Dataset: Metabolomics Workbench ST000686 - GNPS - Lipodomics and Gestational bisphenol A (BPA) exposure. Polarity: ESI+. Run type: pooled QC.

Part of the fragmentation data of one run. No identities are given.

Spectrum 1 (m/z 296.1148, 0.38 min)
mz: 96.922 | I: 96
mz: 98.919 | I: 54
mz: 114.893 | I: 100
mz: 116.891 | I: 78
mz: 180.100 | I: 34
mz: 214.834 | I: 41
mz: 236.884 | I: 32
mz: 236.991 | I: 24
mz: 237.888 | I: 30
mz: 238.881 | I: 84

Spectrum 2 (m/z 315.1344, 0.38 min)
mz: 112.897 | I: 11
mz: 114.892 | I: 26
mz: 135.004 | I: 6
mz: 150.977 | I: 100
mz: 151.949 | I: 4
mz: 198.071 | I: 6
mz: 232.807 | I: 5
mz: 232.981 | I: 8
mz: 233.057 | I: 5
mz: 274.932 | I: 16

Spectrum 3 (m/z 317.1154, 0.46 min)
mz: 136.941 | I: 100
mz: 218.944 | I: 39
mz: 234.918 | I: 16
mz: 317.116 | I: 7

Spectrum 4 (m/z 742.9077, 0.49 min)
mz: 218.944 | I: 34
mz: 300.947 | I: 77
mz: 316.921 | I: 46
mz: 398.924 | I: 24
mz: 464.953 | I: 58
mz: 480.925 | I: 59
mz: 562.931 | I: 85
mz: 578.902 | I: 58
mz: 644.930 | I: 46
mz: 742.913 | I: 100

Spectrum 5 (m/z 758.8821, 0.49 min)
mz: 136.940 | I: 20
mz: 218.943 | I: 29
mz: 300.946 | I: 59
mz: 316.921 | I: 70
mz: 398.923 | I: 34
mz: 480.924 | I: 82
mz: 562.928 | I: 44
mz: 578.900 | I: 86
mz: 594.877 | I: 22
mz: 758.883 | I: 100

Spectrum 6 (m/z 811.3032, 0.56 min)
mz: 397.170 | I: 7
mz: 397.199 | I: 3
mz: 397.232 | I: 2
mz: 425.136 | I: 100
mz: 437.191 | I: 10
mz: 453.167 | I: 52
mz: 455.171 | I: 10
mz: 475.148 | I: 3
mz: 751.395 | I: 4
mz: 811.308 | I: 21

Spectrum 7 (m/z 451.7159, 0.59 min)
mz: 239.149 | I: 74
mz: 406.298 | I: 97
mz: 434.158 | I: 100

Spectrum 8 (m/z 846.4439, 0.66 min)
mz: 119.086 | I: 13
mz: 135.081 | I: 3
mz: 281.138 | I: 7
mz: 415.211 | I: 100
mz: 432.238 | I: 48
mz: 846.440 | I: 21

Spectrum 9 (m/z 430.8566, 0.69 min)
mz: 119.086 | I: 18
mz: 133.065 | I: 100
mz: 135.081 | I: 10
mz: 151.077 | I: 5
mz: 279.123 | I: 19
mz: 297.133 | I: 52
mz: 395.296 | I: 10
mz: 413.307 | I: 7
mz: 414.200 | I: 8
mz: 415.209 | I: 8

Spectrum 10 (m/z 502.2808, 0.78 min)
mz: 70.067 | I: 1
mz: 88.078 | I: 41
mz: 88.114 | I: 15
mz: 119.086 | I: 21
mz: 135.081 | I: 4
mz: 281.138 | I: 4
mz: 295.116 | I: 1
mz: 415.211 | I: 35
mz: 500.669 | I: 1
mz: 502.280 | I: 100

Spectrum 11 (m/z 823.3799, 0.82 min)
mz: 409.175 | I: 17
mz: 437.194 | I: 100
mz: 823.378 | I: 40

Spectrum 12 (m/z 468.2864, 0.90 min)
mz: 100.113 | I: 31
mz: 184.073 | I: 11
mz: 239.148 | I: 11
mz: 331.131 | I: 18
mz: 377.093 | I: 8
mz: 387.195 | I: 9
mz: 395.100 | I: 28
mz: 427.140 | I: 10
mz: 451.164 | I: 86
mz: 468.288 | I: 100

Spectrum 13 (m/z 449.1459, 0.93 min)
mz: 83.050 | I: 3
mz: 163.017 | I: 3
mz: 227.045 | I: 3
mz: 239.049 | I: 2
mz: 260.994 | I: 4
mz: 337.023 | I: 47
mz: 393.088 | I: 100
mz: 449.150 | I: 83

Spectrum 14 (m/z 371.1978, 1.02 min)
mz: 59.062 | I: 23
mz: 129.053 | I: 10
mz: 157.100 | I: 7
mz: 175.015 | I: 50
mz: 231.078 | I: 8
mz: 259.072 | I: 13
mz: 268.262 | I: 8
mz: 315.135 | I: 97
mz: 353.225 | I: 8
mz: 371.197 | I: 100

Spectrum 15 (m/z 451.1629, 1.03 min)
mz: 165.031 | I: 16
mz: 175.016 | I: 25
mz: 331.130 | I: 46
mz: 339.035 | I: 18
mz: 377.090 | I: 31
mz: 391.162 | I: 41
mz: 395.104 | I: 100
mz: 433.157 | I: 14
mz: 434.174 | I: 20
mz: 434.183 | I: 14

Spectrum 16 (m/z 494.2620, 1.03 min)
mz: 88.076 | I: 6
mz: 88.114 | I: 10
mz: 125.000 | I: 3
mz: 184.072 | I: 100
mz: 295.230 | I: 7
mz: 336.132 | I: 7
mz: 394.102 | I: 4
mz: 407.155 | I: 4
mz: 434.159 | I: 3
mz: 476.319 | I: 9

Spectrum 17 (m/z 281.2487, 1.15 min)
mz: 121.027 | I: 9
mz: 123.031 | I: 6
mz: 133.062 | I: 7
mz: 135.080 | I: 22
mz: 149.022 | I: 58
mz: 150.025 | I: 94
mz: 151.027 | I: 100
mz: 207.092 | I: 13
mz: 263.234 | I: 10
mz: 281.248 | I: 12

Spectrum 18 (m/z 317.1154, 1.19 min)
mz: 81.071 | I: 2
mz: 256.966 | I: 15
mz: 257.965 | I: 2
mz: 264.237 | I: 2
mz: 274.971 | I: 2
mz: 281.267 | I: 3
mz: 282.216 | I: 2
mz: 282.251 | I: 9
mz: 300.270 | I: 2
mz: 317.115 | I: 100

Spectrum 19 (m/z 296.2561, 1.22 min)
mz: 121.028 | I: 5
mz: 149.023 | I: 99
mz: 184.021 | I: 4
mz: 205.088 | I: 7
mz: 212.181 | I: 3
mz: 250.225 | I: 2
mz: 264.206 | I: 4
mz: 279.158 | I: 10
mz: 279.231 | I: 7
mz: 296.256 | I: 100

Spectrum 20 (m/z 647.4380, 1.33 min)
mz: 104.108 | I: 14
mz: 125.001 | I: 1
mz: 184.073 | I: 5
mz: 413.193 | I: 1
mz: 414.190 | I: 1
mz: 521.344 | I: 3
mz: 548.265 | I: 1
mz: 566.327 | I: 4
mz: 645.361 | I: 1
mz: 647.438 | I: 100

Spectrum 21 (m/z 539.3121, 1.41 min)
mz: 104.107 | I: 8
mz: 240.098 | I: 3
mz: 319.195 | I: 4
mz: 455.188 | I: 7
mz: 457.133 | I: 2
mz: 502.327 | I: 14
mz: 503.328 | I: 2
mz: 509.773 | I: 4
mz: 510.284 | I: 4
mz: 539.313 | I: 100

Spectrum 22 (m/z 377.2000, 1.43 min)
mz: 256.964 | I: 14
mz: 317.179 | I: 100
mz: 335.189 | I: 8

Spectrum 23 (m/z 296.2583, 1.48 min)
mz: 149.023 | I: 100
mz: 166.006 | I: 8
mz: 184.019 | I: 11
mz: 205.086 | I: 11
mz: 240.080 | I: 6
mz: 243.212 | I: 7
mz: 264.213 | I: 7
mz: 279.153 | I: 7
mz: 279.231 | I: 10
mz: 296.258 | I: 43

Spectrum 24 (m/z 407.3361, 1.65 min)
mz: 89.060 | I: 8
mz: 133.086 | I: 21
mz: 155.010 | I: 16
mz: 176.963 | I: 9
mz: 184.071 | I: 9
mz: 239.149 | I: 58
mz: 240.100 | I: 40
mz: 306.182 | I: 3
mz: 389.297 | I: 10
mz: 407.342 | I: 100

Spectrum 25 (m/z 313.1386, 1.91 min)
mz: 65.039 | I: 4
mz: 91.055 | I: 71
mz: 121.027 | I: 8
mz: 149.023 | I: 100
mz: 205.085 | I: 28
mz: 220.123 | I: 32
mz: 235.149 | I: 22
mz: 239.073 | I: 5
mz: 281.211 | I: 4
mz: 295.236 | I: 5

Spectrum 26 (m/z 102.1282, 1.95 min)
mz: 53.005 | I: 2
mz: 58.068 | I: 4
mz: 60.047 | I: 100
mz: 60.083 | I: 28
mz: 61.067 | I: 2
mz: 74.099 | I: 6
mz: 102.129 | I: 98

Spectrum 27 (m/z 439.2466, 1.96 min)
mz: 135.081 | I: 5
mz: 207.100 | I: 3
mz: 240.154 | I: 3
mz: 263.128 | I: 4
mz: 319.195 | I: 100
mz: 337.206 | I: 21
mz: 379.216 | I: 14
mz: 379.249 | I: 3
mz: 422.356 | I: 4
mz: 439.250 | I: 28

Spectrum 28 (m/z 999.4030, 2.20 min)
mz: 455.137 | I: 11
mz: 511.197 | I: 68
mz: 765.535 | I: 3
mz: 943.343 | I: 2
mz: 999.407 | I: 100

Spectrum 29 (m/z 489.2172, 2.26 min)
mz: 147.021 | I: 15
mz: 175.016 | I: 3
mz: 241.063 | I: 5
mz: 321.031 | I: 40
mz: 377.092 | I: 100
mz: 429.260 | I: 2
mz: 433.155 | I: 32
mz: 489.217 | I: 59

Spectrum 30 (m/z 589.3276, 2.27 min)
mz: 59.063 | I: 30
mz: 553.257 | I: 2
mz: 587.541 | I: 3
mz: 589.329 | I: 100

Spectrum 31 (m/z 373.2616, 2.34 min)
mz: 220.122 | I: 26
mz: 235.146 | I: 100
mz: 246.229 | I: 8
mz: 283.268 | I: 13
mz: 284.267 | I: 61
mz: 286.888 | I: 11
mz: 291.228 | I: 8
mz: 295.196 | I: 18
mz: 313.126 | I: 25
mz: 373.262 | I: 47

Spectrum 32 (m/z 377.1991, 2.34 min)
mz: 89.060 | I: 7
mz: 133.085 | I: 7
mz: 195.121 | I: 14
mz: 256.963 | I: 87
mz: 274.976 | I: 19
mz: 295.192 | I: 24
mz: 317.190 | I: 13
mz: 321.025 | I: 10
mz: 336.183 | I: 23
mz: 377.197 | I: 100

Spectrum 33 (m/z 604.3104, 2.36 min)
mz: 104.108 | I: 2
mz: 146.982 | I: 3
mz: 321.209 | I: 10
mz: 322.213 | I: 12
mz: 339.218 | I: 4
mz: 340.224 | I: 4
mz: 341.306 | I: 7
mz: 487.277 | I: 45
mz: 546.352 | I: 100
mz: 604.308 | I: 98

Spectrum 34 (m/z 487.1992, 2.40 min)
mz: 146.982 | I: 2
mz: 219.054 | I: 8
mz: 275.143 | I: 2
mz: 307.230 | I: 2
mz: 324.248 | I: 1
mz: 325.243 | I: 1
mz: 341.305 | I: 3
mz: 353.129 | I: 5
mz: 367.252 | I: 2
mz: 487.201 | I: 100

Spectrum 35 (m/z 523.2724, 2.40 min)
mz: 59.064 | I: 16
mz: 104.108 | I: 10
mz: 184.073 | I: 43
mz: 185.076 | I: 7
mz: 327.202 | I: 7
mz: 403.213 | I: 100
mz: 463.224 | I: 14
mz: 505.348 | I: 10
mz: 506.365 | I: 14
mz: 523.273 | I: 70

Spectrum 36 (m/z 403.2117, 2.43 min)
mz: 321.210 | I: 71
mz: 339.220 | I: 16
mz: 343.201 | I: 13
mz: 385.307 | I: 4
mz: 403.214 | I: 100

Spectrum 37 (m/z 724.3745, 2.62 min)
mz: 88.078 | I: 14
mz: 88.114 | I: 10
mz: 581.244 | I: 1
mz: 637.307 | I: 2
mz: 722.057 | I: 1
mz: 724.381 | I: 100

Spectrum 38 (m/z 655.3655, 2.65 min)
mz: 337.024 | I: 2
mz: 393.087 | I: 3
mz: 394.091 | I: 2
mz: 470.121 | I: 2
mz: 525.181 | I: 4
mz: 526.184 | I: 14
mz: 581.243 | I: 11
mz: 582.246 | I: 46
mz: 637.305 | I: 4
mz: 638.308 | I: 100

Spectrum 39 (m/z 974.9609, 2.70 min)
mz: 581.242 | I: 14
mz: 637.304 | I: 100
mz: 638.308 | I: 20
mz: 654.332 | I: 16
mz: 655.336 | I: 3
mz: 659.286 | I: 72
mz: 660.290 | I: 13
mz: 966.447 | I: 3
mz: 966.948 | I: 2
mz: 974.957 | I: 62

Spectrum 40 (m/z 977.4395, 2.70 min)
mz: 659.287 | I: 100
mz: 659.787 | I: 4
mz: 660.290 | I: 21
mz: 977.436 | I: 71

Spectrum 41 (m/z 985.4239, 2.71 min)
mz: 659.286 | I: 100
mz: 660.290 | I: 21
mz: 675.260 | I: 83
mz: 676.262 | I: 14
mz: 985.421 | I: 69

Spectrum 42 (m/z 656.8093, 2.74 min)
mz: 525.180 | I: 17
mz: 581.244 | I: 48
mz: 583.247 | I: 16
mz: 584.252 | I: 24
mz: 637.304 | I: 100
mz: 638.309 | I: 21
mz: 639.309 | I: 27
mz: 640.313 | I: 83
mz: 654.331 | I: 11
mz: 656.810 | I: 17

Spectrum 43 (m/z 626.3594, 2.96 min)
mz: 88.077 | I: 5
mz: 88.113 | I: 31
mz: 159.080 | I: 3
mz: 175.017 | I: 1
mz: 231.077 | I: 1
mz: 483.195 | I: 2
mz: 539.257 | I: 12
mz: 624.314 | I: 1
mz: 624.378 | I: 1
mz: 626.361 | I: 100

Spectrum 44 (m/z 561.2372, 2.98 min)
mz: 309.123 | I: 1
mz: 501.299 | I: 3
mz: 502.299 | I: 8
mz: 503.204 | I: 1
mz: 561.238 | I: 100

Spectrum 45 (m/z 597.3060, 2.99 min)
mz: 59.063 | I: 12
mz: 219.177 | I: 1
mz: 269.134 | I: 1
mz: 403.209 | I: 5
mz: 455.135 | I: 22
mz: 473.148 | I: 2
mz: 493.214 | I: 1
mz: 537.281 | I: 8
mz: 537.342 | I: 1
mz: 597.309 | I: 100

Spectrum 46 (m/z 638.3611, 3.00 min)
mz: 100.112 | I: 14
mz: 159.081 | I: 5
mz: 337.023 | I: 7
mz: 394.090 | I: 7
mz: 525.182 | I: 11
mz: 526.183 | I: 23
mz: 539.256 | I: 13
mz: 581.244 | I: 10
mz: 582.246 | I: 79
mz: 638.361 | I: 100

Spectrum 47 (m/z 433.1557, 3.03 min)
mz: 119.082 | I: 4
mz: 147.117 | I: 6
mz: 184.074 | I: 5
mz: 215.139 | I: 5
mz: 244.997 | I: 6
mz: 321.025 | I: 5
mz: 335.180 | I: 5
mz: 377.090 | I: 18
mz: 416.217 | I: 6
mz: 433.152 | I: 100

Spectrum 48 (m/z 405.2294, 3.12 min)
mz: 195.128 | I: 1
mz: 253.263 | I: 1
mz: 323.225 | I: 49
mz: 327.287 | I: 1
mz: 341.237 | I: 13
mz: 345.215 | I: 8
mz: 359.249 | I: 2
mz: 364.248 | I: 3
mz: 388.188 | I: 2
mz: 405.229 | I: 100

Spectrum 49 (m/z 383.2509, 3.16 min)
mz: 323.226 | I: 100
mz: 341.237 | I: 32
mz: 359.249 | I: 3
mz: 383.255 | I: 30

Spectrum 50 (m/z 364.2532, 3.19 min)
mz: 254.254 | I: 3
mz: 255.259 | I: 7
mz: 304.318 | I: 3
mz: 323.225 | I: 100
mz: 328.292 | I: 3
mz: 329.297 | I: 44
mz: 341.237 | I: 31
mz: 346.304 | I: 3
mz: 347.305 | I: 32
mz: 364.258 | I: 4

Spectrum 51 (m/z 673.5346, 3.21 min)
mz: 329.244 | I: 100
mz: 367.283 | I: 18
mz: 389.263 | I: 5
mz: 613.507 | I: 4
mz: 631.508 | I: 2
mz: 673.535 | I: 52

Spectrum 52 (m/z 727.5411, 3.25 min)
mz: 309.209 | I: 12
mz: 323.225 | I: 3
mz: 327.220 | I: 5
mz: 383.245 | I: 5
mz: 443.267 | I: 16
mz: 607.497 | I: 3
mz: 667.518 | I: 100
mz: 727.541 | I: 6

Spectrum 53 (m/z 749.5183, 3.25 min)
mz: 367.282 | I: 3
mz: 391.214 | I: 6
mz: 405.228 | I: 6
mz: 437.254 | I: 5
mz: 465.249 | I: 33
mz: 615.462 | I: 19
mz: 629.480 | I: 31
mz: 689.498 | I: 100
mz: 707.494 | I: 8
mz: 749.522 | I: 79

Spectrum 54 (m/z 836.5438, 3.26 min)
mz: 184.072 | I: 4
mz: 184.085 | I: 2
mz: 653.474 | I: 11
mz: 653.505 | I: 1
mz: 718.503 | I: 1
mz: 776.495 | I: 3
mz: 777.465 | I: 13
mz: 818.535 | I: 4
mz: 818.567 | I: 1
mz: 836.541 | I: 100

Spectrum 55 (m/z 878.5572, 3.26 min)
mz: 177.089 | I: 1
mz: 184.072 | I: 1
mz: 695.484 | I: 11
mz: 790.491 | I: 1
mz: 818.458 | I: 2
mz: 819.473 | I: 25
mz: 820.490 | I: 1
mz: 836.567 | I: 1
mz: 860.578 | I: 5
mz: 878.544 | I: 100

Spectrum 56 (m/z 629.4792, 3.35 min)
mz: 184.072 | I: 6
mz: 301.146 | I: 2
mz: 347.152 | I: 2
mz: 547.362 | I: 2
mz: 569.232 | I: 5
mz: 569.347 | I: 2
mz: 588.229 | I: 8
mz: 593.914 | I: 2
mz: 627.424 | I: 2
mz: 629.479 | I: 100

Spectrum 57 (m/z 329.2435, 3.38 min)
mz: 98.985 | I: 32
mz: 149.025 | I: 7
mz: 174.990 | I: 6
mz: 175.004 | I: 7
mz: 176.988 | I: 7
mz: 251.003 | I: 5
mz: 252.994 | I: 18
mz: 269.209 | I: 9
mz: 313.148 | I: 6
mz: 329.242 | I: 100

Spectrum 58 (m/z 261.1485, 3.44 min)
mz: 98.975 | I: 100
mz: 99.978 | I: 26
mz: 140.001 | I: 29
mz: 141.004 | I: 22
mz: 158.996 | I: 30
mz: 159.031 | I: 40
mz: 160.000 | I: 18
mz: 160.037 | I: 18
mz: 178.044 | I: 8
mz: 200.061 | I: 14

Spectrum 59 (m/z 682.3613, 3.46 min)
mz: 100.110 | I: 2
mz: 353.192 | I: 4
mz: 525.213 | I: 4
mz: 531.275 | I: 1
mz: 581.277 | I: 11
mz: 637.342 | I: 38
mz: 637.369 | I: 3
mz: 664.222 | I: 1
mz: 665.344 | I: 6
mz: 682.365 | I: 100

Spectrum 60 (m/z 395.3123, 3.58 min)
mz: 149.022 | I: 2
mz: 195.120 | I: 2
mz: 253.216 | I: 3
mz: 274.940 | I: 5
mz: 335.339 | I: 2
mz: 349.316 | I: 4
mz: 363.283 | I: 3
mz: 363.328 | I: 22
mz: 377.338 | I: 19
mz: 395.313 | I: 100

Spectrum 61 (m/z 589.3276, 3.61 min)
mz: 59.062 | I: 24
mz: 88.077 | I: 1
mz: 193.079 | I: 1
mz: 219.170 | I: 1
mz: 529.217 | I: 1
mz: 529.340 | I: 1
mz: 589.325 | I: 100

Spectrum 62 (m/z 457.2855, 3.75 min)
mz: 289.100 | I: 15
mz: 323.225 | I: 58
mz: 337.241 | I: 35
mz: 341.236 | I: 20
mz: 345.159 | I: 14
mz: 355.251 | I: 12
mz: 397.259 | I: 8
mz: 397.288 | I: 22
mz: 401.222 | I: 72
mz: 457.284 | I: 100

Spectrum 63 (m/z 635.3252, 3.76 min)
mz: 163.111 | I: 3
mz: 219.173 | I: 7
mz: 271.205 | I: 2
mz: 279.115 | I: 2
mz: 297.123 | I: 1
mz: 361.094 | I: 4
mz: 467.137 | I: 10
mz: 523.198 | I: 18
mz: 579.262 | I: 23
mz: 635.325 | I: 100

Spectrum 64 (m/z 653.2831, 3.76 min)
mz: 329.097 | I: 3
mz: 354.189 | I: 1
mz: 409.062 | I: 4
mz: 485.093 | I: 2
mz: 524.205 | I: 1
mz: 541.154 | I: 15
mz: 580.265 | I: 1
mz: 597.219 | I: 32
mz: 636.331 | I: 12
mz: 653.280 | I: 100

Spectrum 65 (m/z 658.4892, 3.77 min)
mz: 133.064 | I: 2
mz: 133.086 | I: 1
mz: 177.090 | I: 34
mz: 459.258 | I: 6
mz: 658.488 | I: 100

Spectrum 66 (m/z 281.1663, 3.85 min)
mz: 121.028 | I: 5
mz: 122.031 | I: 4
mz: 123.034 | I: 4
mz: 149.022 | I: 54
mz: 150.026 | I: 68
mz: 151.028 | I: 100
mz: 205.083 | I: 4
mz: 206.089 | I: 6
mz: 207.091 | I: 15
mz: 281.164 | I: 12

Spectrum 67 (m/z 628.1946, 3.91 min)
mz: 223.063 | I: 26
mz: 266.998 | I: 16
mz: 281.050 | I: 17
mz: 297.083 | I: 9
mz: 341.017 | I: 19
mz: 355.070 | I: 90
mz: 371.100 | I: 100
mz: 429.087 | I: 16
mz: 445.119 | I: 28
mz: 628.192 | I: 50

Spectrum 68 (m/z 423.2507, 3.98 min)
mz: 149.021 | I: 7
mz: 153.051 | I: 6
mz: 280.926 | I: 5
mz: 307.266 | I: 5
mz: 349.310 | I: 5
mz: 363.291 | I: 12
mz: 391.359 | I: 34
mz: 405.332 | I: 4
mz: 405.370 | I: 49
mz: 423.253 | I: 100

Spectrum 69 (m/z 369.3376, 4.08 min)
mz: 85.066 | I: 100
mz: 95.087 | I: 21
mz: 123.117 | I: 19
mz: 147.117 | I: 32
mz: 161.132 | I: 23
mz: 267.268 | I: 21
mz: 309.280 | I: 24
mz: 319.299 | I: 22
mz: 324.325 | I: 27
mz: 337.311 | I: 42

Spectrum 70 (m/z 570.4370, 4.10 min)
mz: 133.065 | I: 7
mz: 177.091 | I: 77
mz: 371.207 | I: 14
mz: 570.436 | I: 100

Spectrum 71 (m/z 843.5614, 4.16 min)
mz: 100.112 | I: 7
mz: 184.073 | I: 27
mz: 185.075 | I: 3
mz: 660.519 | I: 4
mz: 674.440 | I: 2
mz: 675.438 | I: 14
mz: 784.514 | I: 2
mz: 807.571 | I: 73
mz: 825.581 | I: 100
mz: 825.707 | I: 4

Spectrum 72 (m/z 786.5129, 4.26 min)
mz: 59.062 | I: 9
mz: 88.115 | I: 1
mz: 184.073 | I: 6
mz: 219.175 | I: 1
mz: 768.552 | I: 10
mz: 769.597 | I: 1
mz: 786.515 | I: 100

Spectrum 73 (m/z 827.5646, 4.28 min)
mz: 55.057 | I: 1
mz: 100.112 | I: 11
mz: 184.073 | I: 5
mz: 185.071 | I: 1
mz: 767.537 | I: 2
mz: 783.756 | I: 1
mz: 791.579 | I: 2
mz: 809.586 | I: 8
mz: 827.568 | I: 100

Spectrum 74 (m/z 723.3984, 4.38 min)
mz: 59.062 | I: 9
mz: 184.074 | I: 2
mz: 286.164 | I: 2
mz: 445.363 | I: 2
mz: 663.440 | I: 2
mz: 663.751 | I: 2
mz: 664.460 | I: 6
mz: 665.356 | I: 3
mz: 706.479 | I: 1
mz: 723.401 | I: 100

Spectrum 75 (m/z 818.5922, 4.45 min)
mz: 184.073 | I: 17
mz: 635.463 | I: 13
mz: 678.476 | I: 1
mz: 718.494 | I: 1
mz: 747.458 | I: 1
mz: 759.456 | I: 20
mz: 760.456 | I: 1
mz: 800.581 | I: 14
mz: 815.899 | I: 2
mz: 818.589 | I: 100

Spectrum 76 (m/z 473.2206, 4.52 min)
mz: 147.020 | I: 13
mz: 147.115 | I: 5
mz: 165.030 | I: 5
mz: 210.990 | I: 5
mz: 229.001 | I: 5
mz: 305.034 | I: 5
mz: 361.098 | I: 9
mz: 413.268 | I: 5
mz: 417.159 | I: 100
mz: 473.224 | I: 46

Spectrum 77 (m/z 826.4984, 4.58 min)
mz: 184.073 | I: 5
mz: 185.077 | I: 1
mz: 390.163 | I: 2
mz: 608.331 | I: 3
mz: 790.574 | I: 1
mz: 808.576 | I: 20
mz: 826.497 | I: 100

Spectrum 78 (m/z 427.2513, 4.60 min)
mz: 164.984 | I: 12
mz: 179.000 | I: 23
mz: 180.980 | I: 3
mz: 194.996 | I: 8
mz: 247.063 | I: 14
mz: 261.081 | I: 3
mz: 263.059 | I: 3
mz: 329.140 | I: 3
mz: 409.368 | I: 2
mz: 427.252 | I: 100

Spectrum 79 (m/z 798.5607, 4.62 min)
mz: 184.073 | I: 27
mz: 615.491 | I: 3
mz: 739.478 | I: 4
mz: 780.554 | I: 100
mz: 798.563 | I: 67

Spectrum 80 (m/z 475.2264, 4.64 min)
mz: 147.020 | I: 8
mz: 362.099 | I: 7
mz: 362.194 | I: 6
mz: 363.102 | I: 8
mz: 363.194 | I: 9
mz: 417.162 | I: 5
mz: 418.162 | I: 21
mz: 419.165 | I: 100
mz: 419.262 | I: 6
mz: 475.227 | I: 60

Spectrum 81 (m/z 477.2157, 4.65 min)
mz: 159.079 | I: 4
mz: 215.142 | I: 11
mz: 223.051 | I: 12
mz: 271.205 | I: 19
mz: 279.114 | I: 24
mz: 305.033 | I: 14
mz: 335.177 | I: 45
mz: 361.096 | I: 31
mz: 417.159 | I: 100
mz: 477.214 | I: 5

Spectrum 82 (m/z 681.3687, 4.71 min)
mz: 215.143 | I: 6
mz: 223.052 | I: 10
mz: 271.206 | I: 14
mz: 279.115 | I: 16
mz: 335.178 | I: 23
mz: 453.123 | I: 22
mz: 509.185 | I: 57
mz: 565.248 | I: 68
mz: 621.310 | I: 100
mz: 681.371 | I: 5

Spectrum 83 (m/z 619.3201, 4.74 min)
mz: 223.053 | I: 56
mz: 279.120 | I: 17
mz: 335.176 | I: 17
mz: 397.056 | I: 24
mz: 431.137 | I: 40
mz: 453.121 | I: 52
mz: 509.185 | I: 100
mz: 551.469 | I: 14
mz: 565.247 | I: 64
mz: 601.472 | I: 37

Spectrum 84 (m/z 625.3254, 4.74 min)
mz: 223.051 | I: 9
mz: 271.205 | I: 4
mz: 279.114 | I: 8
mz: 335.176 | I: 7
mz: 453.121 | I: 13
mz: 509.184 | I: 44
mz: 513.195 | I: 5
mz: 565.247 | I: 100
mz: 569.258 | I: 5
mz: 625.320 | I: 49

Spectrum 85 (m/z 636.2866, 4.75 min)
mz: 223.052 | I: 15
mz: 224.059 | I: 6
mz: 241.056 | I: 7
mz: 271.204 | I: 6
mz: 279.114 | I: 28
mz: 509.180 | I: 36
mz: 522.947 | I: 10
mz: 619.284 | I: 10
mz: 619.308 | I: 8
mz: 621.308 | I: 100

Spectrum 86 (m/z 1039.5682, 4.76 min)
mz: 341.178 | I: 5
mz: 478.330 | I: 17
mz: 479.331 | I: 6
mz: 504.345 | I: 3
mz: 728.908 | I: 25
mz: 729.411 | I: 70
mz: 729.915 | I: 33
mz: 979.486 | I: 9
mz: 980.490 | I: 6
mz: 1039.562 | I: 100

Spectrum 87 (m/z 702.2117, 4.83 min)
mz: 223.061 | I: 24
mz: 341.017 | I: 24
mz: 355.070 | I: 63
mz: 371.101 | I: 58
mz: 429.089 | I: 40
mz: 445.119 | I: 41
mz: 453.122 | I: 20
mz: 509.187 | I: 27
mz: 644.294 | I: 75
mz: 702.212 | I: 100

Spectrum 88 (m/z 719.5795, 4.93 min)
mz: 100.113 | I: 4
mz: 184.073 | I: 100
mz: 441.296 | I: 3
mz: 465.345 | I: 29
mz: 621.311 | I: 3
mz: 701.560 | I: 11

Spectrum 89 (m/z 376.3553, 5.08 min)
mz: 214.952 | I: 2
mz: 256.963 | I: 53
mz: 274.974 | I: 12
mz: 294.035 | I: 1
mz: 316.902 | I: 3
mz: 317.023 | I: 5
mz: 341.302 | I: 3
mz: 376.354 | I: 100

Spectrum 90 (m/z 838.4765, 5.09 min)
mz: 184.073 | I: 8
mz: 620.314 | I: 1
mz: 779.464 | I: 1
mz: 820.583 | I: 29
mz: 838.476 | I: 100

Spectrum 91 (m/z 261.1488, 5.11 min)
mz: 98.975 | I: 100
mz: 99.980 | I: 16
mz: 140.001 | I: 38
mz: 140.964 | I: 14
mz: 141.007 | I: 39
mz: 145.103 | I: 12
mz: 158.993 | I: 14
mz: 159.042 | I: 25
mz: 159.999 | I: 16
mz: 160.036 | I: 19

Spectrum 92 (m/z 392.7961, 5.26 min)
mz: 86.098 | I: 8
mz: 149.023 | I: 100
mz: 150.027 | I: 58
mz: 151.028 | I: 29
mz: 167.035 | I: 6
mz: 168.039 | I: 11
mz: 184.072 | I: 61
mz: 280.161 | I: 10
mz: 281.163 | I: 9
mz: 392.795 | I: 33

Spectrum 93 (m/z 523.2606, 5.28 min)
mz: 107.049 | I: 8
mz: 116.061 | I: 2
mz: 131.048 | I: 4
mz: 131.084 | I: 5
mz: 159.020 | I: 7
mz: 159.080 | I: 54
mz: 215.082 | I: 12
mz: 253.121 | I: 6
mz: 271.143 | I: 2
mz: 523.260 | I: 100

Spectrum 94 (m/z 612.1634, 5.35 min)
mz: 223.065 | I: 22
mz: 281.050 | I: 76
mz: 297.079 | I: 43
mz: 299.063 | I: 26
mz: 355.068 | I: 93
mz: 552.352 | I: 27
mz: 595.144 | I: 44
mz: 595.317 | I: 100
mz: 595.346 | I: 13
mz: 612.164 | I: 77

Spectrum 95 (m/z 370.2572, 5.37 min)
mz: 162.946 | I: 25
mz: 184.069 | I: 5
mz: 222.020 | I: 6
mz: 240.033 | I: 7
mz: 262.252 | I: 13
mz: 263.264 | I: 8
mz: 353.343 | I: 7
mz: 361.251 | I: 30
mz: 361.755 | I: 8
mz: 370.257 | I: 100

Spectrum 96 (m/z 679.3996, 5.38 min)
mz: 59.063 | I: 8
mz: 119.084 | I: 1
mz: 184.072 | I: 3
mz: 185.077 | I: 1
mz: 621.346 | I: 10
mz: 679.398 | I: 100

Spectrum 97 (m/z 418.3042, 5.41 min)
mz: 86.099 | I: 7
mz: 109.103 | I: 4
mz: 131.088 | I: 6
mz: 159.119 | I: 5
mz: 184.073 | I: 76
mz: 185.077 | I: 14
mz: 209.130 | I: 4
mz: 293.228 | I: 9
mz: 401.344 | I: 11
mz: 418.302 | I: 100

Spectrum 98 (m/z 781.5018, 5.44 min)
mz: 184.073 | I: 3
mz: 185.077 | I: 2
mz: 540.478 | I: 8
mz: 664.470 | I: 14
mz: 722.481 | I: 4
mz: 723.540 | I: 50
mz: 781.499 | I: 100

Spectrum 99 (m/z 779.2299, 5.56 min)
mz: 184.073 | I: 26
mz: 355.068 | I: 14
mz: 356.071 | I: 13
mz: 357.070 | I: 13
mz: 372.102 | I: 13
mz: 373.100 | I: 15
mz: 528.474 | I: 46
mz: 652.471 | I: 24
mz: 744.189 | I: 13
mz: 779.231 | I: 100

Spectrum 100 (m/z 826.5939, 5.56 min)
mz: 184.073 | I: 28
mz: 643.470 | I: 3
mz: 767.463 | I: 2
mz: 808.586 | I: 100
mz: 826.595 | I: 68
